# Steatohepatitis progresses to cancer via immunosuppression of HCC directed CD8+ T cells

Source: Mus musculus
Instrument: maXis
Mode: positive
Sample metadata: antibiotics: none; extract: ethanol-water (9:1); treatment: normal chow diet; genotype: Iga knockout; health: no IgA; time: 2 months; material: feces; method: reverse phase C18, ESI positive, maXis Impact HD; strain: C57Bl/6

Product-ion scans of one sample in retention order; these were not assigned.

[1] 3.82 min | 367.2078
Mz=116.072 | intensity=128,
Mz=129.104 | intensity=128,
Mz=136.074 | intensity=108,
Mz=181.048 | intensity=128,
Mz=185.095 | intensity=115,
Mz=225.098 | intensity=203,
Mz=271.108 | intensity=105,
Mz=275.129 | intensity=118,
Mz=285.183 | intensity=132,
Mz=309.173 | intensity=169,
Mz=311.087 | intensity=152,
Mz=329.116 | intensity=186,
Mz=331.190 | intensity=108,
Mz=343.158 | intensity=145,
Mz=347.202 | intensity=118,
Mz=350.189 | intensity=108,
Mz=357.113 | intensity=105,
Mz=357.187 | intensity=108,
Mz=365.148 | intensity=128,
Mz=365.186 | intensity=297,
Mz=365.236 | intensity=169,
Mz=367.207 | intensity=1000

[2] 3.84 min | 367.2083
Mz=131.086 | intensity=80,
Mz=184.075 | intensity=80,
Mz=193.120 | intensity=115,
Mz=206.074 | intensity=82,
Mz=206.863 | intensity=115,
Mz=220.138 | intensity=97,
Mz=231.062 | intensity=80,
Mz=253.200 | intensity=95,
Mz=257.103 | intensity=92,
Mz=270.148 | intensity=85,
Mz=281.137 | intensity=87,
Mz=282.167 | intensity=85,
Mz=303.195 | intensity=87,
Mz=305.066 | intensity=87,
Mz=320.188 | intensity=92,
Mz=347.243 | intensity=85,
Mz=351.168 | intensity=122,
Mz=358.135 | intensity=105,
Mz=365.117 | intensity=115,
Mz=365.212 | intensity=125,
Mz=365.687 | intensity=137,
Mz=367.208 | intensity=1000

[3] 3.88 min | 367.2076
Mz=79.058 | intensity=185,
Mz=84.081 | intensity=158,
Mz=86.099 | intensity=137,
Mz=132.044 | intensity=147,
Mz=143.083 | intensity=130,
Mz=163.073 | intensity=205,
Mz=169.080 | intensity=185,
Mz=171.067 | intensity=134,
Mz=187.090 | intensity=134,
Mz=216.061 | intensity=144,
Mz=222.121 | intensity=158,
Mz=264.110 | intensity=195,
Mz=273.143 | intensity=134,
Mz=287.038 | intensity=185,
Mz=300.851 | intensity=130,
Mz=319.177 | intensity=134,
Mz=350.200 | intensity=212,
Mz=351.089 | intensity=151,
Mz=359.675 | intensity=161,
Mz=365.147 | intensity=233,
Mz=365.185 | intensity=199,
Mz=367.207 | intensity=1000

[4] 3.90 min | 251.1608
Mz=81.071 | intensity=64,
Mz=101.093 | intensity=85,
Mz=124.007 | intensity=80,
Mz=149.009 | intensity=82,
Mz=167.078 | intensity=58,
Mz=188.088 | intensity=72,
Mz=197.111 | intensity=122,
Mz=199.975 | intensity=66,
Mz=203.120 | intensity=88,
Mz=206.103 | intensity=61,
Mz=207.049 | intensity=77,
Mz=207.172 | intensity=114,
Mz=210.031 | intensity=64,
Mz=210.100 | intensity=74,
Mz=215.139 | intensity=77,
Mz=218.134 | intensity=85,
Mz=228.034 | intensity=72,
Mz=232.059 | intensity=56,
Mz=233.078 | intensity=58,
Mz=240.056 | intensity=80,
Mz=245.037 | intensity=98,
Mz=251.160 | intensity=1000

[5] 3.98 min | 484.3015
Mz=87.102 | intensity=90,
Mz=110.072 | intensity=99,
Mz=116.072 | intensity=122,
Mz=120.081 | intensity=79,
Mz=156.077 | intensity=126,
Mz=157.059 | intensity=79,
Mz=163.072 | intensity=99,
Mz=178.060 | intensity=71,
Mz=215.140 | intensity=93,
Mz=219.092 | intensity=71,
Mz=239.116 | intensity=93,
Mz=253.093 | intensity=77,
Mz=279.170 | intensity=73,
Mz=288.106 | intensity=77,
Mz=321.117 | intensity=84,
Mz=362.670 | intensity=75,
Mz=419.154 | intensity=69,
Mz=440.293 | intensity=97,
Mz=441.186 | intensity=69,
Mz=467.320 | intensity=77,
Mz=482.276 | intensity=230,
Mz=484.303 | intensity=1000

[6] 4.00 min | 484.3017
Mz=86.096 | intensity=85,
Mz=116.068 | intensity=107,
Mz=130.064 | intensity=80,
Mz=131.084 | intensity=78,
Mz=146.102 | intensity=76,
Mz=150.061 | intensity=76,
Mz=156.074 | intensity=137,
Mz=182.083 | intensity=69,
Mz=183.068 | intensity=93,
Mz=187.144 | intensity=70,
Mz=271.090 | intensity=69,
Mz=359.173 | intensity=74,
Mz=393.127 | intensity=69,
Mz=417.019 | intensity=76,
Mz=423.267 | intensity=89,
Mz=438.281 | intensity=104,
Mz=463.669 | intensity=70,
Mz=469.286 | intensity=72,
Mz=481.245 | intensity=144,
Mz=482.225 | intensity=115,
Mz=482.273 | intensity=128,
Mz=484.300 | intensity=1000

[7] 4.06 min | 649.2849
Mz=140.071 | intensity=75,
Mz=167.074 | intensity=91,
Mz=204.066 | intensity=148,
Mz=246.118 | intensity=96,
Mz=287.136 | intensity=179,
Mz=305.150 | intensity=460,
Mz=306.152 | intensity=99,
Mz=417.164 | intensity=124,
Mz=418.172 | intensity=139,
Mz=432.184 | intensity=100,
Mz=446.178 | intensity=79,
Mz=476.177 | intensity=321,
Mz=477.191 | intensity=437,
Mz=508.210 | intensity=112,
Mz=509.214 | intensity=82,
Mz=536.242 | intensity=170,
Mz=570.219 | intensity=76,
Mz=617.265 | intensity=496,
Mz=618.265 | intensity=341,
Mz=647.293 | intensity=105,
Mz=647.357 | intensity=94,
Mz=649.289 | intensity=1000

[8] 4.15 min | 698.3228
Mz=86.094 | intensity=113,
Mz=137.055 | intensity=99,
Mz=211.121 | intensity=83,
Mz=225.134 | intensity=107,
Mz=297.159 | intensity=89,
Mz=325.155 | intensity=149,
Mz=408.158 | intensity=103,
Mz=440.263 | intensity=86,
Mz=450.167 | intensity=1000,
Mz=451.175 | intensity=211,
Mz=452.152 | intensity=89,
Mz=453.181 | intensity=99,
Mz=475.167 | intensity=86,
Mz=491.184 | intensity=101,
Mz=518.228 | intensity=109,
Mz=573.230 | intensity=91,
Mz=574.254 | intensity=113,
Mz=575.239 | intensity=127,
Mz=656.172 | intensity=87,
Mz=695.394 | intensity=91,
Mz=696.360 | intensity=107,
Mz=698.322 | intensity=982

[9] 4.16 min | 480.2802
Mz=86.099 | intensity=118,
Mz=119.086 | intensity=180,
Mz=126.021 | intensity=202,
Mz=128.025 | intensity=160,
Mz=166.085 | intensity=157,
Mz=169.112 | intensity=118,
Mz=187.144 | intensity=135,
Mz=267.189 | intensity=132,
Mz=276.127 | intensity=124,
Mz=314.154 | intensity=141,
Mz=317.163 | intensity=146,
Mz=337.251 | intensity=208,
Mz=341.788 | intensity=132,
Mz=355.260 | intensity=121,
Mz=462.266 | intensity=626,
Mz=462.379 | intensity=169,
Mz=477.294 | intensity=208,
Mz=478.204 | intensity=174,
Mz=478.234 | intensity=259,
Mz=478.271 | intensity=208,
Mz=478.359 | intensity=132,
Mz=480.281 | intensity=1000

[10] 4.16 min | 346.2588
Mz=110.058 | intensity=126,
Mz=123.045 | intensity=104,
Mz=137.057 | intensity=176,
Mz=139.115 | intensity=183,
Mz=140.141 | intensity=104,
Mz=141.066 | intensity=140,
Mz=184.129 | intensity=183,
Mz=185.134 | intensity=205,
Mz=194.120 | intensity=119,
Mz=211.131 | intensity=112,
Mz=220.053 | intensity=133,
Mz=233.158 | intensity=187,
Mz=249.103 | intensity=126,
Mz=257.123 | intensity=201,
Mz=286.043 | intensity=122,
Mz=313.192 | intensity=130,
Mz=313.811 | intensity=166,
Mz=315.137 | intensity=158,
Mz=319.182 | intensity=133,
Mz=336.803 | intensity=198,
Mz=344.221 | intensity=137,
Mz=346.258 | intensity=1000

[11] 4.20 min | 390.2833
Mz=84.046 | intensity=102,
Mz=87.955 | intensity=138,
Mz=104.067 | intensity=293,
Mz=131.083 | intensity=127,
Mz=135.078 | intensity=99,
Mz=137.053 | intensity=119,
Mz=157.056 | intensity=122,
Mz=176.142 | intensity=130,
Mz=204.156 | intensity=293,
Mz=235.132 | intensity=116,
Mz=238.025 | intensity=102,
Mz=281.084 | intensity=116,
Mz=306.188 | intensity=105,
Mz=342.671 | intensity=116,
Mz=353.247 | intensity=276,
Mz=372.194 | intensity=174,
Mz=373.214 | intensity=113,
Mz=378.155 | intensity=166,
Mz=380.708 | intensity=116,
Mz=388.098 | intensity=146,
Mz=388.187 | intensity=218,
Mz=390.285 | intensity=1000

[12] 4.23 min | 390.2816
Mz=76.042 | intensity=130,
Mz=86.062 | intensity=183,
Mz=86.097 | intensity=175,
Mz=104.072 | intensity=528,
Mz=107.089 | intensity=260,
Mz=147.081 | intensity=195,
Mz=197.132 | intensity=195,
Mz=201.162 | intensity=146,
Mz=203.122 | intensity=215,
Mz=211.104 | intensity=138,
Mz=276.176 | intensity=463,
Mz=285.116 | intensity=159,
Mz=297.115 | intensity=134,
Mz=361.212 | intensity=150,
Mz=365.192 | intensity=207,
Mz=372.280 | intensity=175,
Mz=377.656 | intensity=183,
Mz=379.085 | intensity=163,
Mz=380.124 | intensity=138,
Mz=388.113 | intensity=171,
Mz=388.225 | intensity=138,
Mz=390.283 | intensity=1000

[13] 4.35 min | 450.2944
Mz=86.097 | intensity=70,
Mz=99.081 | intensity=50,
Mz=109.144 | intensity=53,
Mz=110.075 | intensity=82,
Mz=137.025 | intensity=52,
Mz=156.076 | intensity=97,
Mz=207.133 | intensity=53,
Mz=211.126 | intensity=58,
Mz=238.180 | intensity=56,
Mz=259.190 | intensity=70,
Mz=270.079 | intensity=52,
Mz=319.200 | intensity=58,
Mz=336.178 | intensity=58,
Mz=350.147 | intensity=56,
Mz=387.220 | intensity=68,
Mz=404.295 | intensity=118,
Mz=431.311 | intensity=56,
Mz=433.675 | intensity=55,
Mz=442.142 | intensity=52,
Mz=444.656 | intensity=58,
Mz=448.224 | intensity=52,
Mz=450.294 | intensity=1000

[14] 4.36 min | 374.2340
Mz=81.071 | intensity=130,
Mz=95.087 | intensity=92,
Mz=123.084 | intensity=59,
Mz=124.112 | intensity=64,
Mz=127.111 | intensity=56,
Mz=133.102 | intensity=58,
Mz=161.130 | intensity=62,
Mz=171.115 | intensity=81,
Mz=195.128 | intensity=73,
Mz=279.224 | intensity=92,
Mz=280.230 | intensity=55,
Mz=288.089 | intensity=58,
Mz=294.158 | intensity=58,
Mz=295.197 | intensity=71,
Mz=333.151 | intensity=55,
Mz=333.653 | intensity=53,
Mz=350.088 | intensity=59,
Mz=355.259 | intensity=59,
Mz=367.656 | intensity=59,
Mz=372.186 | intensity=154,
Mz=372.262 | intensity=108,
Mz=374.235 | intensity=1000

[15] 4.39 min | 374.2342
Mz=95.084 | intensity=188,
Mz=107.077 | intensity=93,
Mz=139.109 | intensity=79,
Mz=153.070 | intensity=128,
Mz=181.124 | intensity=85,
Mz=189.099 | intensity=87,
Mz=191.137 | intensity=81,
Mz=195.133 | intensity=75,
Mz=243.205 | intensity=113,
Mz=260.186 | intensity=93,
Mz=263.192 | intensity=95,
Mz=279.227 | intensity=231,
Mz=280.239 | intensity=77,
Mz=307.133 | intensity=101,
Mz=318.181 | intensity=87,
Mz=330.403 | intensity=79,
Mz=354.243 | intensity=117,
Mz=355.266 | intensity=95,
Mz=357.273 | intensity=83,
Mz=372.163 | intensity=105,
Mz=372.186 | intensity=180,
Mz=374.233 | intensity=1000

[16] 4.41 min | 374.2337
Mz=81.069 | intensity=77,
Mz=120.077 | intensity=68,
Mz=121.105 | intensity=73,
Mz=125.127 | intensity=73,
Mz=132.107 | intensity=71,
Mz=133.101 | intensity=101,
Mz=140.071 | intensity=100,
Mz=165.127 | intensity=112,
Mz=169.094 | intensity=78,
Mz=173.127 | intensity=71,
Mz=188.160 | intensity=103,
Mz=193.160 | intensity=89,
Mz=195.121 | intensity=112,
Mz=205.158 | intensity=73,
Mz=259.192 | intensity=68,
Mz=260.170 | intensity=71,
Mz=355.256 | intensity=153,
Mz=357.237 | intensity=82,
Mz=371.768 | intensity=68,
Mz=372.183 | intensity=205,
Mz=372.245 | intensity=85,
Mz=374.235 | intensity=1000

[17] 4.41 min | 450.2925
Mz=82.067 | intensity=60,
Mz=116.071 | intensity=94,
Mz=125.096 | intensity=80,
Mz=156.074 | intensity=151,
Mz=163.110 | intensity=75,
Mz=172.125 | intensity=68,
Mz=177.124 | intensity=72,
Mz=192.080 | intensity=62,
Mz=197.129 | intensity=80,
Mz=211.138 | intensity=64,
Mz=222.128 | intensity=70,
Mz=291.186 | intensity=70,
Mz=321.091 | intensity=103,
Mz=361.306 | intensity=68,
Mz=395.300 | intensity=67,
Mz=431.260 | intensity=64,
Mz=431.319 | intensity=70,
Mz=432.316 | intensity=81,
Mz=435.284 | intensity=64,
Mz=447.727 | intensity=73,
Mz=448.281 | intensity=132,
Mz=450.297 | intensity=1000

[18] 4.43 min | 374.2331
Mz=88.077 | intensity=483,
Mz=121.102 | intensity=212,
Mz=125.094 | intensity=296,
Mz=145.101 | intensity=236,
Mz=169.103 | intensity=217,
Mz=171.118 | intensity=167,
Mz=189.122 | intensity=222,
Mz=200.114 | intensity=192,
Mz=201.160 | intensity=241,
Mz=205.159 | intensity=182,
Mz=243.136 | intensity=266,
Mz=261.186 | intensity=202,
Mz=279.239 | intensity=182,
Mz=336.191 | intensity=222,
Mz=339.652 | intensity=281,
Mz=354.257 | intensity=197,
Mz=355.267 | intensity=330,
Mz=359.228 | intensity=197,
Mz=359.266 | intensity=236,
Mz=372.149 | intensity=187,
Mz=372.261 | intensity=360,
Mz=374.234 | intensity=1000

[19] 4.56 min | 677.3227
Mz=109.028 | intensity=395,
Mz=127.038 | intensity=703,
Mz=141.004 | intensity=191,
Mz=145.045 | intensity=262,
Mz=159.029 | intensity=195,
Mz=161.130 | intensity=305,
Mz=163.077 | intensity=211,
Mz=169.048 | intensity=516,
Mz=170.050 | intensity=277,
Mz=187.062 | intensity=1000,
Mz=201.122 | intensity=234,
Mz=203.177 | intensity=266,
Mz=247.081 | intensity=711,
Mz=271.060 | intensity=352,
Mz=367.208 | intensity=207,
Mz=379.128 | intensity=219,
Mz=454.136 | intensity=203,
Mz=457.362 | intensity=578,
Mz=458.371 | intensity=207,
Mz=565.297 | intensity=223,
Mz=615.379 | intensity=219,
Mz=675.236 | intensity=191

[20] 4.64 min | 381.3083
Mz=86.095 | intensity=145,
Mz=116.072 | intensity=141,
Mz=131.084 | intensity=133,
Mz=133.040 | intensity=149,
Mz=134.050 | intensity=145,
Mz=135.118 | intensity=250,
Mz=145.099 | intensity=173,
Mz=202.128 | intensity=149,
Mz=204.130 | intensity=145,
Mz=219.070 | intensity=165,
Mz=257.198 | intensity=190,
Mz=270.111 | intensity=133,
Mz=297.225 | intensity=125,
Mz=311.186 | intensity=145,
Mz=319.218 | intensity=129,
Mz=326.692 | intensity=153,
Mz=346.273 | intensity=411,
Mz=358.717 | intensity=206,
Mz=360.181 | intensity=149,
Mz=379.263 | intensity=226,
Mz=379.294 | intensity=202,
Mz=381.304 | intensity=1000

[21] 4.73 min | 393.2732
Mz=121.101 | intensity=177,
Mz=162.088 | intensity=173,
Mz=169.102 | intensity=150,
Mz=175.109 | intensity=146,
Mz=176.063 | intensity=264,
Mz=194.072 | intensity=159,
Mz=219.093 | intensity=146,
Mz=228.147 | intensity=150,
Mz=253.154 | intensity=327,
Mz=276.112 | intensity=186,
Mz=283.033 | intensity=182,
Mz=296.131 | intensity=173,
Mz=318.810 | intensity=155,
Mz=328.223 | intensity=223,
Mz=335.248 | intensity=164,
Mz=355.247 | intensity=195,
Mz=357.263 | intensity=250,
Mz=378.248 | intensity=150,
Mz=391.165 | intensity=159,
Mz=391.207 | intensity=405,
Mz=391.265 | intensity=327,
Mz=393.269 | intensity=1000

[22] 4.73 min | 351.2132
Mz=82.064 | intensity=105,
Mz=111.081 | intensity=96,
Mz=145.103 | intensity=99,
Mz=149.135 | intensity=159,
Mz=163.075 | intensity=217,
Mz=176.151 | intensity=111,
Mz=232.153 | intensity=108,
Mz=255.184 | intensity=105,
Mz=261.804 | intensity=124,
Mz=278.236 | intensity=121,
Mz=290.156 | intensity=99,
Mz=306.076 | intensity=118,
Mz=313.216 | intensity=111,
Mz=315.198 | intensity=115,
Mz=318.171 | intensity=124,
Mz=323.110 | intensity=118,
Mz=328.329 | intensity=99,
Mz=331.153 | intensity=169,
Mz=331.224 | intensity=127,
Mz=334.192 | intensity=111,
Mz=349.203 | intensity=293,
Mz=351.209 | intensity=1000

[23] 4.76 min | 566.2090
Mz=184.072 | intensity=52,
Mz=229.150 | intensity=61,
Mz=372.257 | intensity=31,
Mz=409.206 | intensity=139,
Mz=409.299 | intensity=33,
Mz=427.213 | intensity=386,
Mz=428.218 | intensity=86,
Mz=445.224 | intensity=628,
Mz=446.229 | intensity=141,
Mz=463.238 | intensity=133,
Mz=509.308 | intensity=33,
Mz=525.183 | intensity=110,
Mz=526.185 | intensity=75,
Mz=527.172 | intensity=33,
Mz=527.318 | intensity=41,
Mz=543.192 | intensity=1000,
Mz=544.197 | intensity=145,
Mz=545.190 | intensity=80,
Mz=547.169 | intensity=49,
Mz=551.211 | intensity=35,
Mz=563.359 | intensity=59,
Mz=564.345 | intensity=86

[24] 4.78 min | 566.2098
Mz=147.042 | intensity=51,
Mz=163.110 | intensity=52,
Mz=169.133 | intensity=53,
Mz=184.073 | intensity=52,
Mz=409.206 | intensity=167,
Mz=410.210 | intensity=92,
Mz=427.214 | intensity=286,
Mz=428.221 | intensity=124,
Mz=445.226 | intensity=706,
Mz=446.226 | intensity=147,
Mz=463.233 | intensity=234,
Mz=484.215 | intensity=73,
Mz=501.324 | intensity=51,
Mz=525.184 | intensity=237,
Mz=526.178 | intensity=67,
Mz=527.308 | intensity=115,
Mz=528.334 | intensity=60,
Mz=543.195 | intensity=1000,
Mz=544.200 | intensity=161,
Mz=545.210 | intensity=91,
Mz=563.352 | intensity=174,
Mz=564.349 | intensity=90

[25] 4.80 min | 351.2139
Mz=94.073 | intensity=134,
Mz=98.060 | intensity=173,
Mz=135.095 | intensity=199,
Mz=135.113 | intensity=147,
Mz=159.107 | intensity=160,
Mz=175.076 | intensity=160,
Mz=177.129 | intensity=130,
Mz=187.147 | intensity=130,
Mz=220.128 | intensity=143,
Mz=236.142 | intensity=143,
Mz=255.069 | intensity=190,
Mz=260.191 | intensity=134,
Mz=269.187 | intensity=143,
Mz=297.225 | intensity=143,
Mz=299.207 | intensity=147,
Mz=325.716 | intensity=160,
Mz=328.074 | intensity=130,
Mz=329.657 | intensity=143,
Mz=339.176 | intensity=151,
Mz=344.190 | intensity=143,
Mz=345.679 | intensity=151,
Mz=351.210 | intensity=1000

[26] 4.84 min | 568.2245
Mz=355.261 | intensity=49,
Mz=393.208 | intensity=203,
Mz=394.210 | intensity=27,
Mz=409.207 | intensity=29,
Mz=411.220 | intensity=389,
Mz=412.224 | intensity=118,
Mz=413.230 | intensity=27,
Mz=429.230 | intensity=278,
Mz=430.236 | intensity=111,
Mz=445.224 | intensity=28,
Mz=447.243 | intensity=194,
Mz=448.244 | intensity=75,
Mz=465.254 | intensity=76,
Mz=491.181 | intensity=52,
Mz=509.193 | intensity=66,
Mz=527.138 | intensity=35,
Mz=527.198 | intensity=520,
Mz=528.202 | intensity=102,
Mz=543.200 | intensity=36,
Mz=545.208 | intensity=1000,
Mz=546.213 | intensity=188,
Mz=547.201 | intensity=57

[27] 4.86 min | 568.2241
Mz=355.264 | intensity=34,
Mz=373.275 | intensity=39,
Mz=393.209 | intensity=223,
Mz=394.215 | intensity=53,
Mz=411.219 | intensity=417,
Mz=412.228 | intensity=100,
Mz=429.230 | intensity=228,
Mz=430.235 | intensity=91,
Mz=447.240 | intensity=214,
Mz=448.247 | intensity=69,
Mz=465.253 | intensity=99,
Mz=466.247 | intensity=24,
Mz=491.177 | intensity=27,
Mz=509.189 | intensity=58,
Mz=510.194 | intensity=30,
Mz=525.182 | intensity=29,
Mz=527.198 | intensity=736,
Mz=528.203 | intensity=160,
Mz=529.194 | intensity=27,
Mz=545.208 | intensity=1000,
Mz=546.209 | intensity=180,
Mz=547.208 | intensity=93

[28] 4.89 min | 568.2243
Mz=393.208 | intensity=206,
Mz=394.210 | intensity=40,
Mz=409.199 | intensity=32,
Mz=411.221 | intensity=524,
Mz=412.221 | intensity=104,
Mz=413.222 | intensity=31,
Mz=429.229 | intensity=323,
Mz=430.233 | intensity=121,
Mz=447.242 | intensity=297,
Mz=448.244 | intensity=91,
Mz=465.253 | intensity=129,
Mz=491.181 | intensity=54,
Mz=509.190 | intensity=74,
Mz=510.195 | intensity=46,
Mz=527.143 | intensity=51,
Mz=527.198 | intensity=538,
Mz=528.198 | intensity=133,
Mz=529.202 | intensity=33,
Mz=545.209 | intensity=1000,
Mz=546.210 | intensity=231,
Mz=547.207 | intensity=102,
Mz=563.221 | intensity=33

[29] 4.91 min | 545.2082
Mz=159.116 | intensity=151,
Mz=184.078 | intensity=472,
Mz=300.284 | intensity=271,
Mz=300.783 | intensity=207,
Mz=355.261 | intensity=649,
Mz=373.271 | intensity=221,
Mz=393.207 | intensity=268,
Mz=409.180 | intensity=197,
Mz=411.169 | intensity=157,
Mz=411.222 | intensity=519,
Mz=412.221 | intensity=154,
Mz=429.232 | intensity=385,
Mz=444.262 | intensity=227,
Mz=447.243 | intensity=321,
Mz=465.248 | intensity=251,
Mz=478.218 | intensity=351,
Mz=527.190 | intensity=401,
Mz=527.229 | intensity=201,
Mz=528.194 | intensity=401,
Mz=543.175 | intensity=207,
Mz=543.317 | intensity=278,
Mz=545.205 | intensity=1000

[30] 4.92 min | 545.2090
Mz=143.104 | intensity=124,
Mz=167.102 | intensity=222,
Mz=184.070 | intensity=115,
Mz=257.180 | intensity=133,
Mz=355.262 | intensity=285,
Mz=393.207 | intensity=193,
Mz=409.181 | intensity=156,
Mz=410.190 | intensity=121,
Mz=411.217 | intensity=582,
Mz=411.284 | intensity=150,
Mz=427.195 | intensity=182,
Mz=429.223 | intensity=259,
Mz=429.298 | intensity=208,
Mz=430.314 | intensity=184,
Mz=447.245 | intensity=395,
Mz=487.214 | intensity=138,
Mz=502.089 | intensity=112,
Mz=509.180 | intensity=372,
Mz=527.195 | intensity=815,
Mz=543.165 | intensity=277,
Mz=543.332 | intensity=363,
Mz=545.208 | intensity=1000
